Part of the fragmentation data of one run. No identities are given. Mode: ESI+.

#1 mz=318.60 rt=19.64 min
big peaks [above 20% of base peak]: [105.066, 105.069, 119.082, 119.085, 131.080, 145.100, 157.097, 157.100, 157.104, 159.079, 159.116, 161.095, 173.092, 183.117]

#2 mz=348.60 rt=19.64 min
big peaks [above 20% of base peak]: [119.085, 131.083, 145.097, 145.100, 157.097, 157.100, 159.114, 161.095, 171.114, 173.094, 185.128, 213.127, 329.167, 345.169]

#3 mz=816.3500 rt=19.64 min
big peaks [above 20% of base peak]: [596.366, 654.312, 654.330, 654.341, 655.340, 655.354, 656.339, 670.296, 670.314, 707.446, 707.453, 743.406, 743.417, 743.433]

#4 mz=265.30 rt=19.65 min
big peaks [above 20% of base peak]: [105.067, 119.083, 119.086, 131.082, 131.085, 143.081, 143.085, 145.099, 145.102, 157.098, 159.079, 159.118, 161.091, 171.116]

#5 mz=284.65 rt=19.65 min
big peaks [above 20% of base peak]: [105.067, 105.070, 119.083, 123.080, 131.082, 131.085, 132.064, 133.097, 143.083, 145.097, 145.100, 147.079, 157.098, 159.081]

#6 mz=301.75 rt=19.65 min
big peaks [above 20% of base peak]: [105.069, 119.083, 131.083, 133.099, 145.099, 157.098, 157.102, 161.095, 171.116, 171.120, 173.094, 175.109, 187.111, 299.165]

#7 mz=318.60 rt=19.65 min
big peaks [above 20% of base peak]: [105.067, 107.085, 119.082, 119.085, 123.076, 133.097, 145.097, 157.098, 159.113, 173.096, 177.090, 183.115, 209.095, 315.150]

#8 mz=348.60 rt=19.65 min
big peaks [above 20% of base peak]: [119.082, 133.100, 135.077, 143.083, 145.100, 157.098, 161.091, 161.095, 171.114, 171.118, 173.092, 183.115, 185.094, 199.109]

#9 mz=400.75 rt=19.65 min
big peaks [above 20% of base peak]: [119.083, 123.078, 133.102, 135.080, 145.100, 157.098, 161.093, 173.092, 175.111, 177.092, 189.088, 201.089, 373.164, 387.178]

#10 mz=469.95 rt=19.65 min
big peaks [above 20% of base peak]: [135.076, 433.179, 435.171, 441.187, 443.197, 443.209, 445.191, 447.196, 447.205, 451.198, 453.216, 455.203, 457.188, 459.198]

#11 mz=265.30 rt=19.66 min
big peaks [above 20% of base peak]: [91.052, 105.069, 119.082, 121.063, 131.084, 143.085, 145.099, 145.102, 157.098, 159.114, 171.114, 173.092, 175.109, 187.107]

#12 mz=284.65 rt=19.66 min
big peaks [above 20% of base peak]: [105.069, 107.082, 119.083, 119.086, 123.077, 131.084, 132.064, 143.083, 145.099, 145.102, 155.083, 157.098, 159.114, 171.116]

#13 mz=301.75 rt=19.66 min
big peaks [above 20% of base peak]: [105.066, 107.083, 119.083, 121.062, 123.078, 135.079, 145.097, 145.100, 147.079, 157.098, 171.112, 171.116, 173.096, 183.113]

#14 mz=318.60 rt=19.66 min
big peaks [above 20% of base peak]: [107.085, 109.062, 119.085, 135.077, 143.083, 145.099, 145.102, 157.095, 157.098, 159.077, 171.116, 173.094, 195.114, 315.162]

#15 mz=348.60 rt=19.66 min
big peaks [above 20% of base peak]: [105.067, 107.085, 119.083, 119.086, 131.082, 133.099, 135.079, 145.099, 147.081, 157.098, 159.114, 161.091, 173.094, 187.109]

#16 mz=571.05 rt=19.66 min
big peaks [above 20% of base peak]: [513.170, 513.221, 513.249, 517.204, 521.289, 523.233, 525.214, 527.213, 529.243, 533.187, 543.205, 543.228, 557.207, 559.227]

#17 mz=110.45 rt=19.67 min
big peaks [above 20% of base peak]: [55.934, 57.934, 58.064, 59.072, 72.937, 81.936, 91.053]
mid-size peaks [5-20%]: [51.021, 56.941, 59.931, 62.928, 65.036, 77.037, 80.048]

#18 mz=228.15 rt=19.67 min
big peaks [above 20% of base peak]: [91.053, 93.068, 105.069, 115.052, 119.083, 128.060, 129.068, 131.084, 137.062, 141.068, 143.085, 145.099, 157.097, 212.145]

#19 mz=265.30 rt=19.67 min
big peaks [above 20% of base peak]: [105.069, 107.082, 119.083, 129.068, 131.082, 133.097, 143.085, 145.097, 145.100, 155.083, 157.097, 169.102, 171.114, 173.094]

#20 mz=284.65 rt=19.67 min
big peaks [above 20% of base peak]: [105.066, 107.085, 119.083, 119.086, 131.084, 132.063, 132.066, 143.081, 143.085, 145.100, 157.100, 159.114, 171.116, 243.137]

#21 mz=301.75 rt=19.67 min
big peaks [above 20% of base peak]: [105.067, 119.083, 133.099, 145.099, 147.079, 157.097, 157.102, 159.114, 169.096, 173.092, 173.096, 199.105, 213.125, 299.161]

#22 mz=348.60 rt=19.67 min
big peaks [above 20% of base peak]: [105.067, 107.083, 107.086, 119.083, 133.100, 135.077, 145.099, 157.098, 159.114, 171.114, 173.092, 183.115, 199.111, 211.111]

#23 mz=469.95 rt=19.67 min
big peaks [above 20% of base peak]: [441.184, 443.174, 443.200, 445.180, 445.212, 447.193, 447.205, 453.183, 455.218, 457.173, 459.192, 459.204, 461.177, 461.219]

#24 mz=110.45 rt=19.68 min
big peaks [above 20% of base peak]: [55.934, 57.934, 58.065, 59.072, 72.936, 77.037, 81.937]
mid-size peaks [5-20%]: [51.021, 56.941, 56.943, 59.928, 62.928, 65.038, 91.053]

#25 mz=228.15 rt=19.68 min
big peaks [above 20% of base peak]: [91.053, 93.069, 105.069, 107.083, 119.085, 128.060, 129.068, 131.085, 133.100, 142.074, 143.081, 145.099, 157.100, 212.149]

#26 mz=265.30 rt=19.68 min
big peaks [above 20% of base peak]: [105.068, 119.083, 129.068, 131.082, 133.100, 141.067, 143.081, 145.099, 155.083, 157.099, 159.077, 169.098, 171.116, 213.126]

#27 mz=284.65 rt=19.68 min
big peaks [above 20% of base peak]: [105.070, 107.083, 119.082, 119.085, 132.063, 132.068, 133.099, 143.083, 145.099, 157.099, 157.102, 159.077, 159.116, 171.116]

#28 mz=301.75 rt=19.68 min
big peaks [above 20% of base peak]: [105.068, 105.070, 107.085, 119.082, 131.085, 143.083, 145.099, 157.099, 159.118, 171.112, 183.115, 187.109, 255.137, 299.161]

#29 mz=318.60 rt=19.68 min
big peaks [above 20% of base peak]: [105.069, 107.082, 119.085, 121.099, 135.079, 145.099, 157.100, 159.114, 169.098, 171.114, 171.118, 173.096, 209.129, 315.192]

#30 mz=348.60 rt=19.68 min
big peaks [above 20% of base peak]: [107.083, 107.086, 109.064, 119.083, 143.083, 145.097, 147.079, 157.099, 157.102, 161.093, 173.096, 199.107, 213.128, 343.153]

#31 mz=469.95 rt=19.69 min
big peaks [above 20% of base peak]: [435.210, 439.169, 439.208, 441.184, 443.180, 445.186, 445.212, 447.199, 453.199, 455.203, 455.233, 457.182, 459.196, 459.229]

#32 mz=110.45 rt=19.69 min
big peaks [above 20% of base peak]: [55.934, 57.934, 58.064, 59.072, 72.936, 77.037, 81.937, 91.053]
mid-size peaks [5-20%]: [56.941, 59.929, 62.928, 65.038, 79.052, 105.069]

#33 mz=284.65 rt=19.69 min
big peaks [above 20% of base peak]: [105.068, 107.083, 119.083, 119.086, 131.087, 132.063, 135.079, 143.085, 145.097, 145.102, 157.102, 159.116, 161.093, 185.094]

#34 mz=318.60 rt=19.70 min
big peaks [above 20% of base peak]: [105.066, 107.083, 107.086, 119.080, 119.083, 119.086, 143.083, 145.102, 157.100, 159.116, 183.115, 189.125, 197.131, 199.111]

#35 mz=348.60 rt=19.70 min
big peaks [above 20% of base peak]: [105.069, 107.083, 119.083, 121.100, 135.079, 145.099, 157.097, 159.114, 163.074, 171.114, 187.107, 199.109, 199.113, 215.106]

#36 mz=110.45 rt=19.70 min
big peaks [above 20% of base peak]: [55.934, 57.934, 58.064, 59.072, 72.937, 77.037, 81.936]
mid-size peaks [5-20%]: [51.021, 56.941, 59.928, 62.929, 65.036, 91.053, 91.056]

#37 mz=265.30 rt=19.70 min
big peaks [above 20% of base peak]: [105.067, 117.068, 119.082, 129.068, 131.083, 133.100, 143.083, 145.099, 147.079, 155.085, 157.097, 169.098, 171.118, 173.094]

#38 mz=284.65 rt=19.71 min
big peaks [above 20% of base peak]: [105.067, 105.070, 107.086, 119.083, 132.064, 133.099, 143.085, 145.099, 157.097, 157.100, 159.116, 171.112, 173.092, 203.105]

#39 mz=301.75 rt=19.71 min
big peaks [above 20% of base peak]: [105.066, 119.085, 131.085, 133.097, 135.082, 143.083, 145.097, 145.100, 157.098, 159.114, 161.093, 169.098, 173.092, 173.096]

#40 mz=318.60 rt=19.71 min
big peaks [above 20% of base peak]: [107.084, 119.082, 119.085, 131.083, 135.079, 143.081, 143.085, 145.097, 145.102, 171.118, 173.094, 175.074, 183.115, 199.111]

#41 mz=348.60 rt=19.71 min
big peaks [above 20% of base peak]: [105.069, 119.083, 119.086, 133.099, 135.079, 143.083, 145.097, 145.100, 157.098, 159.113, 171.114, 173.094, 239.141, 345.171]

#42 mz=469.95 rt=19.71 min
big peaks [above 20% of base peak]: [437.200, 439.213, 441.225, 443.167, 443.200, 445.150, 445.185, 445.209, 447.199, 449.187, 453.186, 457.218, 459.207, 461.189]

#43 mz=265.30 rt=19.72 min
big peaks [above 20% of base peak]: [105.066, 105.069, 119.083, 131.083, 142.077, 143.083, 143.086, 145.095, 145.099, 157.100, 159.116, 169.102, 171.112, 173.096]

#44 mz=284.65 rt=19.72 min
big peaks [above 20% of base peak]: [105.067, 105.070, 107.083, 119.085, 123.078, 131.085, 132.063, 133.097, 143.086, 145.097, 145.100, 147.080, 157.095, 157.100]

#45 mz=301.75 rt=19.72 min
big peaks [above 20% of base peak]: [105.067, 105.070, 107.086, 119.085, 131.082, 135.077, 143.085, 145.102, 147.077, 157.095, 157.098, 159.079, 173.094, 187.109]

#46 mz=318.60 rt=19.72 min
big peaks [above 20% of base peak]: [105.067, 119.085, 121.062, 131.083, 143.081, 145.099, 157.098, 159.114, 169.098, 171.114, 173.096, 189.090, 211.109, 315.157]

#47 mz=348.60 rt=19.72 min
big peaks [above 20% of base peak]: [105.067, 107.083, 109.064, 119.082, 123.081, 135.077, 145.097, 157.098, 157.102, 159.079, 171.114, 173.092, 173.098, 187.109]

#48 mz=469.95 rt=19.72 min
big peaks [above 20% of base peak]: [137.093, 435.189, 435.200, 441.181, 443.156, 443.176, 443.185, 443.215, 445.215, 447.196, 457.185, 457.212, 459.198, 459.213]

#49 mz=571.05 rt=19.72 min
big peaks [above 20% of base peak]: [515.210, 515.255, 521.263, 521.276, 521.286, 521.305, 522.283, 522.293, 523.278, 525.213, 527.229, 531.218, 555.227, 561.201]

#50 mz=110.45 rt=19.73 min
big peaks [above 20% of base peak]: [55.934, 57.934, 58.065, 59.072, 72.935, 77.037, 81.936, 91.053]
mid-size peaks [5-20%]: [56.940, 56.942, 59.928, 59.931, 62.928, 79.053]

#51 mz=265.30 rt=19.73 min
big peaks [above 20% of base peak]: [105.066, 105.069, 107.083, 119.083, 131.082, 131.085, 143.083, 145.099, 157.097, 157.100, 159.077, 169.098, 171.114, 173.098]

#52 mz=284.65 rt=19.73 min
big peaks [above 20% of base peak]: [105.066, 105.070, 119.085, 131.084, 133.099, 145.097, 157.095, 157.100, 159.118, 171.112, 171.118, 173.131, 180.135, 180.139]

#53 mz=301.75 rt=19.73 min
big peaks [above 20% of base peak]: [105.067, 119.082, 131.087, 133.097, 135.079, 143.083, 145.100, 157.100, 159.075, 159.116, 169.098, 173.096, 175.108, 187.111]

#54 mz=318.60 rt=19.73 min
big peaks [above 20% of base peak]: [105.067, 107.085, 119.085, 133.100, 143.081, 143.085, 145.099, 157.097, 157.102, 159.116, 175.109, 185.094, 209.099, 213.125]

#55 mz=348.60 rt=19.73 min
big peaks [above 20% of base peak]: [105.067, 107.085, 119.085, 133.099, 135.079, 145.100, 147.077, 157.097, 157.102, 161.097, 173.094, 185.094, 187.109, 199.109]

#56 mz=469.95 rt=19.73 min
big peaks [above 20% of base peak]: [435.212, 437.200, 441.190, 443.171, 443.200, 445.174, 445.191, 447.202, 449.164, 449.199, 451.204, 455.197, 457.188, 459.189]

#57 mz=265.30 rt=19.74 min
big peaks [above 20% of base peak]: [105.066, 105.069, 119.083, 131.082, 133.097, 143.081, 145.099, 155.083, 157.098, 157.102, 159.113, 159.116, 169.100, 173.094]

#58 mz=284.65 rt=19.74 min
big peaks [above 20% of base peak]: [105.069, 119.083, 119.086, 132.061, 133.099, 143.083, 145.099, 157.098, 159.077, 159.114, 160.058, 161.093, 173.094, 180.137]

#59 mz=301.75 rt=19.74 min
big peaks [above 20% of base peak]: [105.065, 105.067, 107.083, 119.085, 131.085, 143.085, 145.100, 157.098, 159.079, 159.114, 169.102, 187.109, 209.129, 213.125]

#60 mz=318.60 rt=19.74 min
big peaks [above 20% of base peak]: [105.067, 119.085, 131.084, 135.079, 143.085, 157.098, 169.100, 171.114, 173.096, 183.113, 185.096, 199.111, 211.113, 227.108]

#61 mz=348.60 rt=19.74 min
big peaks [above 20% of base peak]: [105.067, 107.083, 119.083, 123.080, 135.077, 135.084, 143.085, 145.100, 157.100, 161.093, 161.097, 171.116, 173.096, 199.109]

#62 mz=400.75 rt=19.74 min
big peaks [above 20% of base peak]: [109.064, 119.085, 123.078, 133.100, 135.077, 135.080, 145.099, 149.093, 173.092, 173.098, 203.103, 373.167, 379.184, 385.173]

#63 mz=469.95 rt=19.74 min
big peaks [above 20% of base peak]: [435.168, 435.195, 437.194, 441.196, 441.216, 443.200, 445.194, 447.193, 451.201, 455.200, 457.182, 457.218, 459.198, 461.216]

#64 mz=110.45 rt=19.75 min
big peaks [above 20% of base peak]: [55.934, 57.934, 58.064, 59.072, 72.937, 77.038, 81.936, 91.053]
mid-size peaks [5-20%]: [51.021, 56.941, 59.928, 62.928, 65.036, 79.053]

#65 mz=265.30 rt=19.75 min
big peaks [above 20% of base peak]: [91.052, 105.066, 105.069, 119.082, 119.085, 131.083, 133.099, 142.074, 143.083, 145.097, 155.085, 157.097, 169.098, 171.114]

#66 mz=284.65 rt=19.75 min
big peaks [above 20% of base peak]: [105.067, 107.083, 119.082, 119.085, 129.068, 143.086, 145.100, 154.120, 157.100, 159.114, 161.091, 169.096, 173.094, 187.111]

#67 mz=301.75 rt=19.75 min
big peaks [above 20% of base peak]: [105.067, 107.086, 119.083, 131.085, 133.100, 143.083, 143.086, 145.099, 157.100, 159.114, 159.118, 161.091, 171.112, 197.129]

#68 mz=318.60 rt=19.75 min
big peaks [above 20% of base peak]: [105.067, 119.083, 123.078, 135.079, 145.099, 147.075, 157.098, 159.113, 171.114, 173.094, 183.115, 223.142, 223.146, 315.157]

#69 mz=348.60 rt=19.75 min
big peaks [above 20% of base peak]: [107.084, 119.083, 123.080, 135.077, 145.097, 147.077, 149.095, 157.098, 159.079, 161.095, 169.100, 173.098, 187.109, 199.109]

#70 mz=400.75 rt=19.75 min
big peaks [above 20% of base peak]: [109.064, 119.083, 123.078, 135.077, 173.098, 187.111, 201.093, 373.164, 373.172, 377.164, 379.184, 387.167, 387.178, 389.195]

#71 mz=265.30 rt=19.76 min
big peaks [above 20% of base peak]: [105.069, 119.083, 119.086, 121.099, 129.069, 131.082, 143.085, 145.099, 147.077, 155.085, 157.098, 159.114, 169.098, 173.094]

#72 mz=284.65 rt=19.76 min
big peaks [above 20% of base peak]: [105.067, 119.083, 131.082, 131.087, 132.064, 133.100, 135.080, 143.081, 145.100, 157.095, 157.104, 159.081, 159.114, 171.116]

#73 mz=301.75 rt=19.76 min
big peaks [above 20% of base peak]: [105.069, 107.083, 119.085, 121.099, 131.083, 145.099, 157.098, 169.098, 171.114, 171.118, 173.092, 173.096, 187.107, 199.107]

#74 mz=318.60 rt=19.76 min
big peaks [above 20% of base peak]: [119.085, 123.080, 131.082, 135.080, 145.099, 157.098, 159.079, 169.098, 171.116, 173.096, 187.111, 211.107, 215.104, 313.174]

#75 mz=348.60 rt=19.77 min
big peaks [above 20% of base peak]: [105.067, 109.064, 119.082, 121.062, 123.080, 131.083, 133.100, 135.079, 145.099, 157.098, 157.102, 159.116, 171.114, 173.096]

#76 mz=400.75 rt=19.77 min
big peaks [above 20% of base peak]: [107.084, 109.064, 119.082, 119.085, 123.078, 135.080, 149.093, 161.093, 173.092, 173.096, 269.154, 375.173, 381.166, 387.184]

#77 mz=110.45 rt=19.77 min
big peaks [above 20% of base peak]: [55.934, 57.934, 58.064, 59.073, 72.936, 77.037, 81.935]
mid-size peaks [5-20%]: [51.022, 56.941, 59.928, 62.928, 65.036, 79.052, 91.052]

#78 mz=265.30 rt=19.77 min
big peaks [above 20% of base peak]: [105.069, 107.083, 119.083, 129.066, 131.084, 143.083, 143.087, 145.100, 155.081, 157.099, 157.102, 159.116, 169.096, 171.112]

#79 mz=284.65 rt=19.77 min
big peaks [above 20% of base peak]: [105.070, 107.085, 119.086, 131.084, 132.061, 132.064, 143.081, 145.097, 145.100, 155.081, 157.099, 171.114, 183.115, 183.119]

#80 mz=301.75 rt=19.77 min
big peaks [above 20% of base peak]: [105.066, 105.070, 119.083, 121.062, 133.100, 143.081, 145.095, 145.100, 157.100, 159.113, 161.093, 171.111, 173.094, 187.107]

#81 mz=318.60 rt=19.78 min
big peaks [above 20% of base peak]: [105.068, 107.083, 119.083, 119.088, 131.082, 133.097, 145.102, 157.099, 161.095, 169.096, 171.114, 173.094, 175.071, 183.115]

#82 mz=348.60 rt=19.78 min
big peaks [above 20% of base peak]: [105.068, 109.062, 119.083, 123.078, 133.099, 135.081, 145.097, 145.100, 147.079, 149.093, 157.099, 171.112, 175.108, 187.107]

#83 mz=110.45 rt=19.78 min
big peaks [above 20% of base peak]: [55.934, 57.935, 58.064, 59.071, 72.936, 77.037, 81.937, 91.053]
mid-size peaks [5-20%]: [51.021, 56.941, 59.928, 62.929, 65.039, 79.053]

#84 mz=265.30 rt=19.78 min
big peaks [above 20% of base peak]: [105.069, 107.082, 119.083, 129.068, 131.084, 133.099, 143.080, 143.083, 145.097, 145.100, 155.087, 157.100, 159.114, 173.092]

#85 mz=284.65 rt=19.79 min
big peaks [above 20% of base peak]: [105.068, 119.082, 119.085, 131.084, 132.064, 133.100, 135.079, 143.083, 145.099, 157.099, 157.102, 159.116, 160.054, 173.094]

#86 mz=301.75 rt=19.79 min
big peaks [above 20% of base peak]: [105.068, 107.082, 107.086, 119.083, 133.099, 133.102, 143.083, 145.100, 157.100, 159.079, 171.112, 171.118, 173.094, 201.123]

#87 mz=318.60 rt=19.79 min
big peaks [above 20% of base peak]: [105.068, 119.082, 119.085, 131.082, 131.085, 133.100, 145.102, 155.085, 157.100, 169.102, 173.090, 185.130, 239.139, 315.155]

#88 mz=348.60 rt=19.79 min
big peaks [above 20% of base peak]: [107.085, 119.083, 133.100, 135.079, 145.097, 145.102, 157.100, 159.079, 161.095, 171.112, 173.094, 199.109, 329.177, 345.169]

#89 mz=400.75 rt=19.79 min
big peaks [above 20% of base peak]: [107.083, 135.077, 149.091, 161.095, 173.094, 173.098, 175.108, 189.088, 199.107, 203.103, 375.182, 387.173, 387.179, 389.195]

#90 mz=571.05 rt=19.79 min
big peaks [above 20% of base peak]: [179.115, 521.293, 522.293, 523.282, 543.255]
mid-size peaks [5-20%]: [513.221, 515.176, 516.234, 517.236, 525.188, 529.214, 543.186, 543.271, 545.266]

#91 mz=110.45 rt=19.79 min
big peaks [above 20% of base peak]: [55.934, 57.934, 58.065, 59.072, 72.936, 77.038, 81.937, 91.052]
mid-size peaks [5-20%]: [56.940, 59.928, 62.928, 65.038, 77.036, 79.052]

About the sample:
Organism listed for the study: Water
Preparation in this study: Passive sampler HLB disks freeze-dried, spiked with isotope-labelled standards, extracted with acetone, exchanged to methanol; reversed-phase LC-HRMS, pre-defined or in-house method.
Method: in-house method, reversed-phase LC-HRMS
Material: drinking water passive sampler extract
